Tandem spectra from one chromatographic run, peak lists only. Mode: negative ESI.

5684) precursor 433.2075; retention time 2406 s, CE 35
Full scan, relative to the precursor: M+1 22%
1. 387.2706 : 100

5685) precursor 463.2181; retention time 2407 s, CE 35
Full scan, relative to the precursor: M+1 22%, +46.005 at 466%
1. 148.8989 : 100
2. 160.8998 : 18
3. 191.0956 : 38
4. 220.8717 : 15
5. 233.1127 : 8
6. 251.1997 : 15
7. 293.0485 : 35
8. 331.2762 : 93
9. 343.1889 : 9
10. 415.2492 : 8
11. 416.1635 : 19
12. 417.2268 : 51
13. 444.2676 : 8
14. 445.3296 : 10

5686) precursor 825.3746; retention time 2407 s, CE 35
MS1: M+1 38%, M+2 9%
1. 329.1889 : 11
2. 341.2028 : 36
3. 361.2116 : 19
4. 565.3769 : 12
5. 649.3397 : 26
6. 663.4830 : 19
7. 721.4012 : 14
8. 735.4510 : 11
9. 739.4649 : 17
10. 765.2766 : 16
11. 779.0816 : 13
12. 780.6776 : 31
13. 781.4960 : 100
14. 807.3951 : 19

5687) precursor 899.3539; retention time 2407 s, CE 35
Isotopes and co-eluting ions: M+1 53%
1. 498.3474 : 65
2. 584.2017 : 29
3. 677.7089 : 45
4. 730.2798 : 18
5. 737.4507 : 100
6. 743.5787 : 17
7. 761.3503 : 18
8. 778.2181 : 30
9. 791.3538 : 53
10. 854.1633 : 51
11. 855.2194 : 45
12. 867.5775 : 27
13. 877.3743 : 17
14. 881.3386 : 46

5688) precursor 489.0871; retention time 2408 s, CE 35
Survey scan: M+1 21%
1. 211.0879 : 2
2. 227.1502 : 53
3. 229.2157 : 2
4. 259.0409 : 2
5. 284.0994 : 4
6. 285.1688 : 2
7. 311.1113 : 2
8. 407.1769 : 100
9. 408.1793 : 3
10. 409.1678 : 2
11. 427.2257 : 4

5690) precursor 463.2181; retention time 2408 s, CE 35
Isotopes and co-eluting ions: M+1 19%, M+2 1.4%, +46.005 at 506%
1. 148.9268 : 100
2. 160.9870 : 15
3. 191.1651 : 51
4. 220.7473 : 8
5. 233.0782 : 6
6. 251.0376 : 15
7. 293.1385 : 22
8. 301.1629 : 10
9. 331.1327 : 74
10. 343.2248 : 7
11. 415.4283 : 15
12. 417.2758 : 77
13. 444.4690 : 9
14. 445.1321 : 7

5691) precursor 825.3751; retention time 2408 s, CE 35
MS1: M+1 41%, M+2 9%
1. 276.8619 : 9
2. 341.1454 : 17
3. 361.2333 : 34
4. 439.3779 : 9
5. 462.3885 : 19
6. 464.4581 : 10
7. 519.4777 : 8
8. 547.3322 : 10
9. 776.7076 : 9
10. 780.4573 : 14
11. 781.4001 : 100
12. 792.2149 : 10
13. 806.5800 : 16
14. 807.3128 : 14

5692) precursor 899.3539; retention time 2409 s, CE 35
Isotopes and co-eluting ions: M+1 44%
1. 361.4099 : 33
2. 452.8447 : 24
3. 497.4153 : 42
4. 536.3705 : 45
5. 723.4364 : 34
6. 729.3384 : 24
7. 737.4161 : 100
8. 811.1367 : 25
9. 813.2139 : 44
10. 820.1676 : 34
11. 854.4973 : 69
12. 855.2401 : 42
13. 855.8782 : 30
14. 881.5967 : 30

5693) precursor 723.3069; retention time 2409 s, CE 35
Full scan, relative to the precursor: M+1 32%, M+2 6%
1. 282.0344 : 30
2. 317.1663 : 25
3. 429.2234 : 58
4. 479.4105 : 58
5. 487.3472 : 24
6. 513.3403 : 27
7. 547.7540 : 100
8. 548.8557 : 29
9. 561.1038 : 37
10. 603.5729 : 57
11. 607.4712 : 26
12. 633.7666 : 28
13. 661.4246 : 25
14. 705.4924 : 63

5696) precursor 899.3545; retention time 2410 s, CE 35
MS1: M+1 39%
1. 399.1172 : 16
2. 440.0453 : 16
3. 484.4252 : 17
4. 497.4272 : 16
5. 499.3563 : 29
6. 573.9072 : 15
7. 625.4077 : 22
8. 723.4590 : 31
9. 737.3423 : 100
10. 803.3494 : 20
11. 813.0224 : 16
12. 854.4190 : 34
13. 855.4183 : 38
14. 877.0143 : 19

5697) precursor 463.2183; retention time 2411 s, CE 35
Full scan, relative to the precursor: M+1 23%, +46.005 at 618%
1. 143.0070 : 14
2. 149.0035 : 100
3. 160.9882 : 11
4. 190.9606 : 40
5. 221.1173 : 9
6. 250.8549 : 12
7. 293.1655 : 21
8. 301.3155 : 15
9. 330.1355 : 9
10. 331.2340 : 50
11. 415.2323 : 10
12. 417.4003 : 29
13. 431.3620 : 9
14. 445.3941 : 12

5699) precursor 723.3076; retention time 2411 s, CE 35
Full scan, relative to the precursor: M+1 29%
1. 283.2660 : 30
2. 409.9089 : 28
3. 469.3645 : 47
4. 519.2167 : 100
5. 542.9236 : 35
6. 547.0607 : 52
7. 591.4904 : 50
8. 607.4416 : 92
9. 621.2310 : 34
10. 633.3351 : 71
11. 663.3444 : 54
12. 677.2358 : 37
13. 687.3094 : 57
14. 705.4620 : 47

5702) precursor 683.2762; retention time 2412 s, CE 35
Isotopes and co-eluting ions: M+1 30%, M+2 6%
1. 269.0476 : 32
2. 471.4227 : 4
3. 489.5672 : 5
4. 505.7372 : 8
5. 506.4431 : 18
6. 507.4086 : 45
7. 545.3113 : 8
8. 551.3727 : 5
9. 563.3463 : 100
10. 621.3524 : 5
11. 622.6927 : 5
12. 623.7212 : 4
13. 664.3994 : 7
14. 665.3353 : 23

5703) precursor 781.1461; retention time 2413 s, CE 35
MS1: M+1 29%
1. 489.2433 : 6
2. 490.3133 : 11
3. 531.3195 : 4
4. 532.3247 : 10
5. 692.6768 : 2
6. 693.4628 : 14
7. 694.2399 : 100
8. 737.2298 : 2
9. 738.0312 : 10
10. 763.4606 : 2

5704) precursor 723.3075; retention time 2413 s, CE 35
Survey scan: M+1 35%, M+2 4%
1. 365.3905 : 20
2. 367.0323 : 13
3. 479.4612 : 16
4. 501.5406 : 19
5. 519.2558 : 88
6. 547.3893 : 46
7. 591.1490 : 12
8. 607.3560 : 14
9. 620.8198 : 14
10. 661.3736 : 58
11. 678.7188 : 16
12. 690.6220 : 19
13. 691.6511 : 36
14. 705.3145 : 100

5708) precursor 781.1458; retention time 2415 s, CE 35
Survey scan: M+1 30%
1. 489.1827 : 7
2. 490.3724 : 9
3. 531.3151 : 7
4. 532.3214 : 9
5. 693.1921 : 39
6. 694.2525 : 100
7. 737.1024 : 8
8. 738.0677 : 11

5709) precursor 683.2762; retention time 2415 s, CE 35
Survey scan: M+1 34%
1. 269.1400 : 20
2. 359.0438 : 5
3. 431.3246 : 6
4. 503.2668 : 3
5. 505.2750 : 3
6. 507.3307 : 31
7. 524.4414 : 4
8. 545.4860 : 4
9. 551.3013 : 3
10. 563.2175 : 100
11. 621.3556 : 4
12. 623.4754 : 6
13. 664.5685 : 19
14. 665.4415 : 16

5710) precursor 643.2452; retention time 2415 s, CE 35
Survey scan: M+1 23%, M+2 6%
1. 335.2197 : 17
2. 337.1429 : 21
3. 411.4492 : 19
4. 457.0820 : 48
5. 461.5400 : 39
6. 467.5079 : 28
7. 479.4567 : 20
8. 511.7115 : 35
9. 522.5912 : 22
10. 528.5244 : 32
11. 537.2696 : 18
12. 583.3478 : 24
13. 625.3125 : 100
14. 626.6209 : 24

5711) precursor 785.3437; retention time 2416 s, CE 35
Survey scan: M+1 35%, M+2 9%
1. 285.2531 : 23
2. 299.2371 : 21
3. 327.1981 : 16
4. 462.2015 : 17
5. 463.3577 : 100
6. 609.2684 : 53
7. 623.3945 : 22
8. 695.4857 : 23
9. 697.3539 : 52
10. 699.5635 : 20
11. 739.4504 : 14
12. 741.3519 : 73
13. 766.3903 : 22
14. 767.4825 : 38

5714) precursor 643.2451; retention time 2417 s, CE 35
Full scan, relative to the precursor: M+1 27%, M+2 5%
1. 287.0799 : 75
2. 417.1313 : 43
3. 425.1821 : 59
4. 433.4777 : 46
5. 467.4119 : 47
6. 511.6534 : 34
7. 527.2641 : 33
8. 556.5786 : 47
9. 569.3196 : 53
10. 571.0363 : 93
11. 597.1743 : 100
12. 599.4104 : 57
13. 607.2686 : 56
14. 625.4294 : 94

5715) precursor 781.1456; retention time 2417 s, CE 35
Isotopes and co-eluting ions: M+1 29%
1. 489.2249 : 8
2. 490.2117 : 16
3. 531.2040 : 5
4. 532.1470 : 9
5. 693.2174 : 15
6. 694.2360 : 100
7. 736.9317 : 2
8. 738.0500 : 13

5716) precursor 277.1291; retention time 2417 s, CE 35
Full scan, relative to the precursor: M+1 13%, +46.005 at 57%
1. 145.9479 : 11
2. 173.1161 : 19
3. 176.8497 : 10
4. 198.9565 : 10
5. 201.0220 : 18
6. 205.2640 : 11
7. 215.2681 : 100
8. 217.2597 : 8
9. 218.1985 : 9
10. 233.1975 : 96
11. 234.2908 : 21
12. 241.1751 : 33
13. 247.2998 : 19
14. 259.1516 : 94

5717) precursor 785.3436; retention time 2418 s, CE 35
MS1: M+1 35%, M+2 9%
1. 285.1385 : 25
2. 299.0303 : 21
3. 361.2573 : 30
4. 462.2584 : 22
5. 463.2767 : 89
6. 577.2959 : 24
7. 609.3310 : 100
8. 613.1954 : 21
9. 696.9006 : 30
10. 699.2762 : 66
11. 740.8989 : 55
12. 741.6062 : 80
13. 766.5443 : 21
14. 767.4370 : 36

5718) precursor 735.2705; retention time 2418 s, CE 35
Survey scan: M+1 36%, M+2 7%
1. 371.2100 : 8
2. 412.9597 : 14
3. 553.3963 : 7
4. 555.2929 : 6
5. 605.3440 : 7
6. 644.4280 : 9
7. 648.3627 : 7
8. 649.4156 : 11
9. 672.5638 : 6
10. 691.3092 : 100
11. 699.0471 : 7
12. 713.3435 : 6
13. 716.2751 : 7
14. 717.4372 : 33

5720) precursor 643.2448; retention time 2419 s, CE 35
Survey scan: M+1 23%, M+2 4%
1. 361.0887 : 61
2. 381.2255 : 42
3. 421.6823 : 39
4. 462.4553 : 100
5. 537.1063 : 26
6. 548.3248 : 32
7. 555.4592 : 36
8. 565.6682 : 30
9. 583.2979 : 81
10. 598.3084 : 37
11. 599.5460 : 37
12. 611.0163 : 76
13. 624.6488 : 29
14. 625.4091 : 90

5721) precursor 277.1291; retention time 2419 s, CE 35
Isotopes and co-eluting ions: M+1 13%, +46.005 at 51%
1. 99.0620 : 10
2. 131.0033 : 79
3. 156.9745 : 22
4. 160.8796 : 6
5. 174.1417 : 16
6. 205.2259 : 100
7. 216.8911 : 10
8. 219.1292 : 5
9. 234.1987 : 25
10. 258.9686 : 81

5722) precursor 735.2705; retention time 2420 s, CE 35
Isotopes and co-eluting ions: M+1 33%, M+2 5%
1. 270.1203 : 12
2. 413.0286 : 63
3. 469.1660 : 15
4. 475.3995 : 12
5. 529.0270 : 17
6. 555.6910 : 11
7. 573.2310 : 10
8. 649.0490 : 87
9. 686.3475 : 24
10. 687.0307 : 12
11. 690.4037 : 30
12. 691.4350 : 95
13. 716.6602 : 39
14. 717.2951 : 100

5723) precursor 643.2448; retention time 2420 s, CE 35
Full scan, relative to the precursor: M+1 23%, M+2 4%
1. 384.2715 : 17
2. 414.8816 : 17
3. 458.2363 : 14
4. 468.7343 : 19
5. 471.1226 : 9
6. 473.0806 : 35
7. 480.2924 : 25
8. 481.2968 : 16
9. 496.2350 : 15
10. 510.1124 : 32
11. 557.5099 : 50
12. 611.2989 : 17
13. 626.3986 : 100
14. 635.6525 : 61

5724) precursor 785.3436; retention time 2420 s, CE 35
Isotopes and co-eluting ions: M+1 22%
1. 284.1890 : 24
2. 285.2015 : 21
3. 461.2663 : 22
4. 462.3566 : 26
5. 463.3438 : 46
6. 609.3259 : 66
7. 695.3679 : 21
8. 697.2902 : 100
9. 709.3640 : 18
10. 740.2580 : 33
11. 741.3220 : 69
12. 751.9080 : 24
13. 766.3660 : 23
14. 767.3600 : 48

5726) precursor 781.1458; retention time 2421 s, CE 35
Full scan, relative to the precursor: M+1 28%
1. 489.2357 : 16
2. 531.1749 : 13
3. 693.2328 : 100
4. 736.9456 : 13

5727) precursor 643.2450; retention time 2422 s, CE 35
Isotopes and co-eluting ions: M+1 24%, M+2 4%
1. 216.8030 : 44
2. 362.4207 : 52
3. 428.4396 : 58
4. 447.0616 : 43
5. 458.2260 : 40
6. 536.3286 : 93
7. 557.5703 : 100
8. 570.0543 : 54
9. 571.3015 : 46
10. 584.2685 : 47
11. 600.4673 : 93
12. 608.6421 : 62
13. 625.2814 : 41
14. 626.4966 : 94

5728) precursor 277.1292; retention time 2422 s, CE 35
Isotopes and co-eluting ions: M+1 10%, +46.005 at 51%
1. 130.9634 : 18
2. 186.9901 : 4
3. 197.0475 : 7
4. 206.1234 : 13
5. 214.1351 : 11
6. 219.1899 : 4
7. 233.0500 : 12
8. 259.0692 : 100
9. 259.7318 : 5
10. 261.8381 : 27

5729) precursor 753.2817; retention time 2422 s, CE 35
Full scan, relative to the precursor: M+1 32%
1. 277.0242 : 12
2. 431.2075 : 100
3. 542.4044 : 3
4. 572.1151 : 4
5. 573.3452 : 3
6. 577.2563 : 3
7. 591.4742 : 4
8. 631.4301 : 3
9. 637.3543 : 2
10. 663.3756 : 4
11. 709.3024 : 9
12. 716.4590 : 2
13. 734.4948 : 3
14. 735.4827 : 5

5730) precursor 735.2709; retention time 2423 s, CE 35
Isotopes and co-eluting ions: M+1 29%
1. 331.0547 : 17
2. 368.8047 : 35
3. 395.4240 : 13
4. 413.2293 : 35
5. 516.2656 : 18
6. 570.3195 : 18
7. 573.3338 : 26
8. 648.9324 : 25
9. 649.6257 : 16
10. 690.6544 : 56
11. 691.5290 : 100
12. 705.4041 : 21
13. 716.6346 : 56
14. 717.4325 : 48

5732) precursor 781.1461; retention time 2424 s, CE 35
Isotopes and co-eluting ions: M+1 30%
1. 489.2931 : 16
2. 531.1794 : 12
3. 693.2025 : 100
4. 736.9007 : 13

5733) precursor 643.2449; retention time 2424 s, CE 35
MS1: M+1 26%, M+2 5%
1. 276.9857 : 41
2. 278.1426 : 32
3. 320.6517 : 20
4. 359.6790 : 16
5. 423.1208 : 16
6. 467.4889 : 23
7. 478.5370 : 6
8. 557.5413 : 100
9. 584.5339 : 25
10. 590.3397 : 14
11. 600.3403 : 29
12. 606.5287 : 7
13. 625.5773 : 37
14. 626.4506 : 64

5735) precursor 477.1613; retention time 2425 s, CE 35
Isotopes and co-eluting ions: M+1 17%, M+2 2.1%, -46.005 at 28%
1. 227.1041 : 6
2. 315.0549 : 6
3. 389.2770 : 3
4. 431.2067 : 100

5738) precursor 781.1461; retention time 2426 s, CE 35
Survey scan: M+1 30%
1. 489.2128 : 17
2. 531.2261 : 10
3. 693.2278 : 100
4. 736.9130 : 14

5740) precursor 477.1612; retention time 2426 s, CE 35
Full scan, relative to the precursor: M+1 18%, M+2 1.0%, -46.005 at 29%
1. 227.0740 : 7
2. 315.1367 : 9
3. 389.1889 : 2
4. 431.3037 : 100

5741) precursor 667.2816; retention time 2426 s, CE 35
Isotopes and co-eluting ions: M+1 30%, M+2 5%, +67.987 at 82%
1. 283.0528 : 4
2. 345.1316 : 15
3. 414.3870 : 2
4. 479.4168 : 5
5. 495.3231 : 11
6. 505.1508 : 10
7. 537.4886 : 3
8. 581.3189 : 100
9. 587.1528 : 5
10. 622.6301 : 3
11. 623.4445 : 6
12. 631.4352 : 5
13. 637.2624 : 5
14. 649.3531 : 6

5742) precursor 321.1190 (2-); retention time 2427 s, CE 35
1. 100.9022 : 35
2. 148.8917 : 43
3. 157.8699 : 10
4. 160.5298 : 9
5. 201.1830 : 11
6. 203.3177 : 16
7. 219.1613 : 24
8. 221.2461 : 15
9. 251.1999 : 17
10. 261.2378 : 69
11. 263.1830 : 100
12. 266.1163 : 12
13. 285.4301 : 9
14. 303.0181 : 28

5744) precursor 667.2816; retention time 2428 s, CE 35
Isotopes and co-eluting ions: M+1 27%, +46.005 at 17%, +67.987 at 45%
1. 277.2543 : 4
2. 333.0862 : 4
3. 345.1757 : 7
4. 475.2967 : 5
5. 495.4058 : 5
6. 523.3077 : 4
7. 535.6180 : 3
8. 579.0718 : 2
9. 581.3255 : 100
10. 607.4497 : 3
11. 622.9200 : 4
12. 623.5952 : 3
13. 630.9100 : 4
14. 649.4007 : 20

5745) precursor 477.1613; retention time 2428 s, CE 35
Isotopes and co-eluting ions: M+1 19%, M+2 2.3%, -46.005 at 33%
1. 209.1914 : 2
2. 227.0976 : 6
3. 315.0616 : 6
4. 389.1214 : 4
5. 431.1715 : 100

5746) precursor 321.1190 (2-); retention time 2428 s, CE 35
1. 158.9952 : 58
2. 160.9575 : 45
3. 179.3430 : 13
4. 189.0192 : 16
5. 203.0909 : 31
6. 206.0294 : 90
7. 221.3543 : 21
8. 258.9513 : 28
9. 261.1545 : 44
10. 276.8859 : 31
11. 279.1942 : 79
12. 291.1079 : 38
13. 302.3251 : 100
14. 303.5718 : 28

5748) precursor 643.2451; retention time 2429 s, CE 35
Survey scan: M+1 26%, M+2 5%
1. 361.2416 : 21
2. 467.9599 : 22
3. 469.3906 : 29
4. 483.2229 : 58
5. 499.4950 : 32
6. 512.9792 : 21
7. 533.4778 : 21
8. 557.5002 : 27
9. 558.9731 : 58
10. 559.5949 : 28
11. 601.3373 : 100
12. 609.4193 : 48
13. 626.3155 : 58
14. 627.4280 : 63

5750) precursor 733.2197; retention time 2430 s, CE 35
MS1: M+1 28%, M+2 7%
1. 271.2690 : 17
2. 410.2440 : 15
3. 410.9501 : 6
4. 532.5228 : 6
5. 553.4000 : 12
6. 557.2580 : 9
7. 570.4177 : 7
8. 571.4047 : 10
9. 640.2520 : 13
10. 647.2960 : 11
11. 673.2275 : 7
12. 688.2165 : 17
13. 689.4135 : 100
14. 715.3514 : 23

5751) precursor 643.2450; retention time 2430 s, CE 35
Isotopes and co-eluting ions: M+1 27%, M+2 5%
1. 193.0089 : 19
2. 337.1837 : 15
3. 343.4157 : 16
4. 464.1848 : 17
5. 469.2162 : 31
6. 547.0893 : 15
7. 555.3776 : 16
8. 557.4531 : 26
9. 567.3590 : 24
10. 569.9860 : 24
11. 585.4821 : 16
12. 601.2333 : 22
13. 623.2608 : 19
14. 627.3977 : 100

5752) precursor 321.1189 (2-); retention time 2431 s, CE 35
1. 158.6931 : 100
2. 161.0788 : 92
3. 173.1214 : 39
4. 200.9716 : 48
5. 202.9099 : 14
6. 213.1270 : 44
7. 233.0977 : 60
8. 238.2246 : 43
9. 277.1500 : 46
10. 279.0276 : 30
11. 292.2068 : 24
12. 293.4333 : 13
13. 303.2911 : 77
14. 372.6598 : 18

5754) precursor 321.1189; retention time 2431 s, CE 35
1. 113.0721 : 9
2. 161.1040 : 20
3. 164.9140 : 9
4. 173.0249 : 7
5. 174.8115 : 21
6. 179.1638 : 10
7. 225.2122 : 8
8. 242.8471 : 7
9. 262.1111 : 7
10. 263.0620 : 20
11. 265.2700 : 37
12. 279.2045 : 100
13. 305.1901 : 11
14. 308.1654 : 8

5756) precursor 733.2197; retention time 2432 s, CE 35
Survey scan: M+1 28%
1. 294.1888 : 7
2. 410.8513 : 13
3. 486.7695 : 12
4. 553.3560 : 17
5. 557.7129 : 14
6. 571.4292 : 8
7. 610.8535 : 9
8. 647.4675 : 22
9. 652.8164 : 7
10. 688.6552 : 34
11. 689.4953 : 100
12. 700.1293 : 8
13. 714.5977 : 23
14. 715.4750 : 28

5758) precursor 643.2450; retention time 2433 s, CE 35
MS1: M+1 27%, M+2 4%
1. 337.1655 : 26
2. 417.3000 : 31
3. 445.2848 : 23
4. 469.2495 : 35
5. 473.3490 : 20
6. 507.2622 : 28
7. 514.2667 : 20
8. 558.5384 : 25
9. 571.1497 : 26
10. 599.3027 : 35
11. 601.3389 : 84
12. 605.4799 : 22
13. 615.3638 : 19
14. 627.2505 : 100

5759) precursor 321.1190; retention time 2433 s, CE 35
1. 160.8810 : 2
2. 205.1421 : 9
3. 235.1507 : 3
4. 248.9506 : 7
5. 279.2864 : 100
6. 295.1411 : 22

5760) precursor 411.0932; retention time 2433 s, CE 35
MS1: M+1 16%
1. 163.0640 : 12
2. 279.2621 : 4
3. 338.9631 : 2
4. 351.2197 : 10
5. 365.0609 : 3
6. 367.1698 : 100
7. 382.3524 : 3
8. 393.0910 : 5
9. 397.0686 : 3

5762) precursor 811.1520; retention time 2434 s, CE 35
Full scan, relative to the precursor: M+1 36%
1. 519.2834 : 63
2. 561.2241 : 27
3. 563.3781 : 12
4. 585.2971 : 3
5. 603.1941 : 4
6. 605.2380 : 100
7. 663.2974 : 2
8. 723.2095 : 70
9. 766.9910 : 61

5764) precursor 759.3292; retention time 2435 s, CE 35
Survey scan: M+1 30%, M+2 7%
1. 277.2054 : 13
2. 305.1120 : 6
3. 437.2396 : 100
4. 483.3625 : 70
5. 551.3658 : 22
6. 579.4150 : 12
7. 587.3082 : 10
8. 636.2813 : 7
9. 673.1965 : 28
10. 683.6092 : 6
11. 715.4592 : 29
12. 729.6675 : 7
13. 740.5958 : 14
14. 741.4202 : 50

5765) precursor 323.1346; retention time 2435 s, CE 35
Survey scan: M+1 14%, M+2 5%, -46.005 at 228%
1. 118.8657 : 6
2. 159.0856 : 3
3. 161.1593 : 5
4. 162.8257 : 6
5. 196.8455 : 9
6. 217.0860 : 5
7. 219.2101 : 10
8. 241.1510 : 23
9. 252.2373 : 8
10. 265.1262 : 16
11. 279.1683 : 100
12. 295.0300 : 5
13. 304.8689 : 13
14. 307.3523 : 4

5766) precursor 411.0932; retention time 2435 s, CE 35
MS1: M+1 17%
1. 248.9765 : 2
2. 351.2112 : 14
3. 365.4403 : 2
4. 367.0472 : 100
5. 377.7820 : 3
6. 378.4143 : 3
7. 382.0041 : 4
8. 382.8879 : 2
9. 393.1450 : 3

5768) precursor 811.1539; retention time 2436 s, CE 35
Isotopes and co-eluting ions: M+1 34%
1. 519.2056 : 91
2. 561.1253 : 36
3. 563.2316 : 7
4. 585.2978 : 5
5. 603.1808 : 6
6. 605.2645 : 79
7. 663.2551 : 5
8. 723.1882 : 100
9. 724.8884 : 3
10. 766.9128 : 68

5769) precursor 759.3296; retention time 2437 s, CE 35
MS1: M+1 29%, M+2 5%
1. 305.3320 : 9
2. 437.3157 : 100
3. 483.3806 : 76
4. 551.0779 : 9
5. 579.5644 : 17
6. 630.3201 : 12
7. 643.1326 : 11
8. 672.1606 : 9
9. 673.3628 : 49
10. 714.3991 : 11
11. 715.2961 : 20
12. 729.4175 : 14
13. 740.5113 : 11
14. 741.4677 : 21

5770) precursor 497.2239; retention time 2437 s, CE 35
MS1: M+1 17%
1. 156.9331 : 9
2. 161.0202 : 11
3. 174.8979 : 37
4. 310.9800 : 8
5. 321.3332 : 94
6. 336.9854 : 7
7. 379.2175 : 10
8. 391.2733 : 14
9. 417.3761 : 42
10. 435.3385 : 11
11. 437.2830 : 89
12. 451.3180 : 84
13. 461.4281 : 18
14. 479.4084 : 100

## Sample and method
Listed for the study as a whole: Petroselinum crispum, blank sample
Mass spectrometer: LTQ-FT (Thermo Fisher Scientific)
Sample: tissue: shoot; organism: Petroselinum crispum; treatment: cultivation shelf grown, 34S labeled; cultivar: Paramount
Study: LC-MS analysis of parsley
